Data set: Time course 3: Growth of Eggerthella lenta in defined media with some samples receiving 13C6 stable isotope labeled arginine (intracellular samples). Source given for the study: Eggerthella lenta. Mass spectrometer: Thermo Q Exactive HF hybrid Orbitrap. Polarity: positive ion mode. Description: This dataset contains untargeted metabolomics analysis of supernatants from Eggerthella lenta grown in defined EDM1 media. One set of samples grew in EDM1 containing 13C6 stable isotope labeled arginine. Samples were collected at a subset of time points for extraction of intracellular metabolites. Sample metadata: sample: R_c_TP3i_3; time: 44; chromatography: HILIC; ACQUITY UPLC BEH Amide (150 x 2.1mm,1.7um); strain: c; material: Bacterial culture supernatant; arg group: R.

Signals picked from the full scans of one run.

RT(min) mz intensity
4.55 111.055 9.4e4
4.55 228.232 6.0e4
4.56 72.937 6.3e5
4.56 77.039 6.3e5
4.56 103.956 6.2e5
4.56 392.793 1.5e5
4.56 318.193 1.1e5
4.56 195.186 8.6e4
4.56 214.052 7.9e4
4.56 214.123 7.2e4
4.56 127.087 6.3e4
4.56 70.942 6.0e4
4.56 363.790 4.6e4
4.56 214.211 4.5e4
4.56 390.798 4.4e4
4.56 181.134 4.3e4
4.57 196.180 2.1e5
4.57 140.967 8.6e4
4.57 60.058 7.8e4
4.57 234.115 5.8e4
4.57 97.973 5.3e4
4.57 313.143 5.2e4
4.57 336.803 4.8e4
4.57 156.139 4.8e4
4.57 170.129 3.9e4
4.57 154.123 3.9e4
4.58 214.150 2.2e5
4.58 198.195 7.4e4
4.58 201.976 5.6e4
4.58 115.095 4.8e4
4.58 99.969 4.7e4
4.58 176.960 4.4e4
4.58 196.189 4.4e4
4.58 318.908 4.2e4
4.59 141.927 7.5e4
4.59 182.941 6.5e4
4.60 96.961 1.6e5
4.60 181.993 1.1e5
4.60 319.185 4.0e4
4.61 317.190 6.8e5
4.61 141.965 2.8e5
4.61 141.953 2.1e5
4.61 196.161 1.9e5
4.61 98.969 1.7e5
4.61 215.105 1.1e5
4.61 198.196 9.0e4
4.61 244.867 8.6e4
4.61 214.057 8.4e4
4.61 140.967 7.5e4
4.61 431.824 7.1e4
4.61 155.974 6.8e4
4.61 214.126 6.7e4
4.61 231.130 6.2e4
4.61 146.097 5.4e4
4.62 192.160 5.5e5
4.62 130.159 4.4e5
4.62 114.964 8.6e4
4.62 113.071 8.1e4
4.62 154.086 7.1e4
4.62 97.932 4.7e4
4.62 176.144 4.1e4
4.62 197.167 8.6e4
4.62 110.060 4.8e4
4.63 214.067 2.0e5
4.64 105.070 2.7e5
4.64 303.904 1.3e5
4.64 140.967 7.5e4
4.64 193.163 7.0e4
4.64 435.820 6.3e4
4.64 159.027 5.5e4
4.64 194.159 4.1e4
4.65 141.953 2.3e5
4.65 177.980 5.8e4
4.66 144.989 5.8e4
4.66 158.035 4.0e4
4.67 274.274 2.0e5
4.67 170.096 1.0e5
4.67 230.248 8.9e4
4.67 139.996 7.3e4
4.67 214.132 5.3e4
4.68 214.034 2.7e5
4.68 182.941 7.8e4
4.70 214.060 6.7e4
4.70 407.824 6.5e4
4.70 213.967 4.0e4
4.71 313.143 6.0e4
4.71 258.886 5.0e4
4.72 182.191 1.8e5
4.72 140.107 8.0e4
4.72 214.126 5.7e4
4.72 74.094 5.4e4
4.72 254.223 4.7e4
4.73 291.885 1.6e5
4.73 246.243 1.2e5
4.73 196.156 1.0e5
4.73 183.001 7.6e4
4.73 196.187 6.4e4
4.73 356.044 4.1e4
4.74 128.951 3.0e5
4.74 111.968 2.8e5
4.74 318.793 2.1e5
4.74 137.000 2.0e5
4.74 129.959 1.8e5
4.74 197.168 1.0e5
4.74 214.055 6.6e4
4.74 277.860 5.0e4
4.74 127.087 4.6e4
4.74 90.092 4.4e4
4.75 100.932 3.5e5
4.75 192.102 2.4e5
4.75 651.681 5.7e4
4.75 99.948 5.2e4
4.75 518.317 4.5e4
4.75 195.994 4.4e4
4.75 186.957 4.4e4
4.75 77.039 6.6e5
4.75 288.892 3.4e5
4.75 359.819 2.8e5
4.75 264.873 2.4e5
4.75 538.723 1.3e5
4.75 137.988 1.1e5
4.75 405.824 8.5e4
4.75 99.014 8.4e4
4.75 366.798 6.8e4
4.75 115.979 6.8e4
4.75 316.797 5.3e4
4.75 206.067 4.7e4
4.75 96.081 4.7e4
4.75 343.212 4.3e4
4.75 71.972 4.2e4
4.75 193.930 4.1e4
4.75 183.003 4.0e4
4.76 364.798 1.5e5
4.76 327.919 1.4e5
4.76 158.024 1.4e5
4.76 142.956 1.4e5
4.76 215.105 1.1e5
4.76 304.902 7.2e4
4.76 219.048 6.5e4
4.76 309.895 5.3e4
4.76 129.066 4.7e4
4.78 246.862 5.8e5
4.78 87.092 5.5e5
4.78 157.170 1.1e5
4.78 140.967 7.7e4
4.78 322.286 7.0e4
4.78 196.153 7.0e4
4.78 218.091 5.8e4
4.78 336.803 5.2e4
4.78 198.160 5.0e4
4.78 536.727 4.6e4
4.78 106.050 4.1e4
4.78 140.127 3.9e4
4.78 114.066 6.2e5
4.78 141.953 2.6e5
4.78 182.969 9.1e4
4.78 71.971 4.9e4
4.78 161.973 4.2e4
4.78 117.139 3.9e4
4.79 286.892 3.0e5
4.79 158.973 1.6e5
4.79 182.998 1.1e5
4.79 505.750 7.3e4
4.79 419.775 6.6e4
4.79 432.823 6.2e4
4.79 137.999 5.1e4
4.79 181.134 5.0e4
4.79 434.822 4.9e4
4.79 88.968 4.2e4
4.80 87.092 5.5e5
4.80 214.147 3.1e5
4.80 187.127 2.5e5
4.80 98.961 2.3e5
4.80 213.208 1.1e5
4.80 214.977 1.1e5
4.80 197.001 8.8e4
4.80 141.990 8.1e4
4.80 118.943 7.8e4
4.80 60.058 7.1e4
4.80 583.377 6.3e4
4.80 97.965 6.0e4
4.80 182.154 5.0e4
4.80 168.920 4.4e4
4.81 182.977 2.2e5
4.81 116.143 1.3e5
4.81 306.902 9.3e4
4.81 215.104 8.9e4
4.81 209.946 7.2e4
4.81 196.151 6.7e4
4.81 248.863 6.1e4
4.81 141.988 5.7e4
4.81 126.111 5.1e4
4.81 314.014 5.0e4
4.81 144.113 4.7e4
4.81 64.016 4.3e4
4.82 306.228 1.5e5
4.82 167.093 6.7e4
4.83 206.139 8.3e4
4.83 154.123 3.9e4
4.84 160.108 4.0e5
